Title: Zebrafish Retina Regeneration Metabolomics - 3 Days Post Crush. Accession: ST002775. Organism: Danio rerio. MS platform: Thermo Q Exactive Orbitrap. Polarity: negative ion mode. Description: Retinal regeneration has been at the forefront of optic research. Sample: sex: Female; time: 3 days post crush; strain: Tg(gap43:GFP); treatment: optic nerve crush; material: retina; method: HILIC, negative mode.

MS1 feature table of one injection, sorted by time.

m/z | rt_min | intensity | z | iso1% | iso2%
270.927 | 5.18 | 7.0e4 | - | - | -
426.789 | 5.18 | 3.8e4 | - | - | -
227.165 | 5.18 | 2.3e4 | - | - | -
312.899 | 5.19 | 1.3e5 | - | - | -
448.826 | 5.19 | 4.5e4 | - | - | -
199.097 | 5.19 | 4.0e4 | - | - | -
364.890 | 5.21 | 1.2e5 | - | - | -
293.892 | 5.21 | 8.1e4 | - | - | -
183.102 | 5.21 | 4.1e4 | - | - | -
219.978 | 5.21 | 3.9e4 | - | - | -
172.961 | 5.21 | 3.3e4 | - | - | -
448.847 | 5.21 | 3.0e4 | - | - | -
235.921 | 5.21 | 2.8e4 | - | - | -
255.881 | 5.21 | 2.5e4 | - | - | -
316.926 | 5.21 | 2.2e4 | - | - | -
163.076 | 5.21 | 2.1e4 | - | - | -
428.839 | 5.23 | 1.2e5 | - | - | -
174.962 | 5.23 | 8.9e4 | - | - | -
127.049 | 5.23 | 5.7e4 | - | - | -
447.887 | 5.23 | 3.5e4 | - | - | -
510.848 | 5.23 | 2.9e4 | - | - | -
125.035 | 5.23 | 2.1e4 | - | - | -
196.994 | 5.24 | 2.2e5 | - | - | -
335.952 | 5.24 | 1.2e5 | - | - | -
310.957 | 5.24 | 7.8e4 | - | - | -
330.948 | 5.24 | 6.4e4 | - | - | -
293.946 | 5.24 | 5.3e4 | - | - | -
234.929 | 5.24 | 4.8e4 | - | - | -
372.866 | 5.24 | 4.4e4 | - | - | -
257.016 | 5.24 | 3.9e4 | - | - | -
221.082 | 5.24 | 3.6e4 | - | - | -
214.968 | 5.24 | 3.5e4 | - | - | -
550.841 | 5.24 | 2.9e4 | - | - | -
234.922 | 5.26 | 2.3e5 | - | - | -
99.008 | 5.26 | 1.5e5 | - | - | -
256.962 | 5.26 | 1.1e5 | - | - | -
434.862 | 5.26 | 8.9e4 | - | - | -
349.864 | 5.26 | 7.7e4 | - | - | -
390.915 | 5.26 | 7.6e4 | - | - | -
334.939 | 5.26 | 5.4e4 | - | - | -
426.844 | 5.26 | 5.0e4 | - | - | -
490.874 | 5.26 | 4.6e4 | - | - | -
330.894 | 5.26 | 4.5e4 | - | - | -
92.974 | 5.26 | 3.0e4 | - | - | -
175.954 | 5.26 | 2.2e4 | - | - | -
311.902 | 5.28 | 1.8e5 | - | - | -
412.897 | 5.28 | 4.5e4 | - | - | -
294.943 | 5.28 | 3.3e4 | - | - | -
179.035 | 5.28 | 3.3e4 | - | - | -
373.898 | 5.28 | 3.2e4 | - | - | -
233.983 | 5.28 | 2.8e4 | - | - | -
157.976 | 5.28 | 2.6e4 | - | - | -
315.928 | 5.30 | 1.0e5 | - | - | -
352.930 | 5.30 | 7.6e4 | - | - | -
366.887 | 5.30 | 5.6e4 | - | - | -
472.918 | 5.30 | 3.4e4 | - | - | -
172.953 | 5.30 | 3.3e4 | - | - | -
365.890 | 5.30 | 3.1e4 | - | - | -
332.954 | 5.30 | 2.8e4 | - | - | -
375.895 | 5.30 | 2.7e4 | - | - | -
90.009 | 5.30 | 2.3e4 | - | - | -
274.880 | 5.31 | 1.6e5 | 1 | 20 | -
196.904 | 5.31 | 1.5e5 | - | - | -
130.086 | 5.31 | 9.6e4 | - | - | -
391.909 | 5.31 | 9.3e4 | - | - | -
273.892 | 5.31 | 9.0e4 | - | - | -
430.870 | 5.31 | 5.2e4 | - | - | -
88.039 | 5.31 | 4.5e4 | - | - | -
158.090 | 5.31 | 3.8e4 | - | - | -
139.003 | 5.31 | 3.4e4 | - | - | -
393.906 | 5.31 | 3.1e4 | - | - | -
181.991 | 5.31 | 2.9e4 | - | - | -
193.911 | 5.31 | 2.8e4 | - | - | -
139.039 | 5.31 | 2.5e4 | - | - | -
336.952 | 5.31 | 2.5e4 | - | - | -
270.889 | 5.33 | 1.3e5 | - | - | -
237.950 | 5.33 | 9.6e4 | - | - | -
116.042 | 5.33 | 8.8e4 | - | - | -
212.929 | 5.33 | 5.7e4 | - | - | -
312.850 | 5.33 | 5.1e4 | - | - | -
164.895 | 5.33 | 4.2e4 | - | - | -
295.921 | 5.33 | 4.1e4 | - | - | -
449.899 | 5.33 | 3.7e4 | - | - | -
252.979 | 5.33 | 3.3e4 | - | - | -
337.797 | 5.33 | 2.9e4 | - | - | -
469.886 | 5.33 | 2.7e4 | - | - | -
99.925 | 5.35 | 2.1e5 | - | - | -
242.873 | 5.35 | 1.8e5 | - | - | -
239.872 | 5.35 | 1.8e5 | - | - | -
201.025 | 5.35 | 1.2e5 | - | - | -
370.903 | 5.35 | 1.2e5 | - | - | -
141.013 | 5.35 | 9.4e4 | - | - | -
318.849 | 5.35 | 8.7e4 | - | - | -
156.894 | 5.35 | 6.8e4 | - | - | -
159.893 | 5.35 | 6.3e4 | - | - | -
315.849 | 5.35 | 6.1e4 | - | - | -
394.961 | 5.35 | 5.1e4 | - | - | -
372.898 | 5.35 | 4.8e4 | - | - | -
294.889 | 5.35 | 4.6e4 | - | - | -
191.984 | 5.35 | 4.4e4 | - | - | -
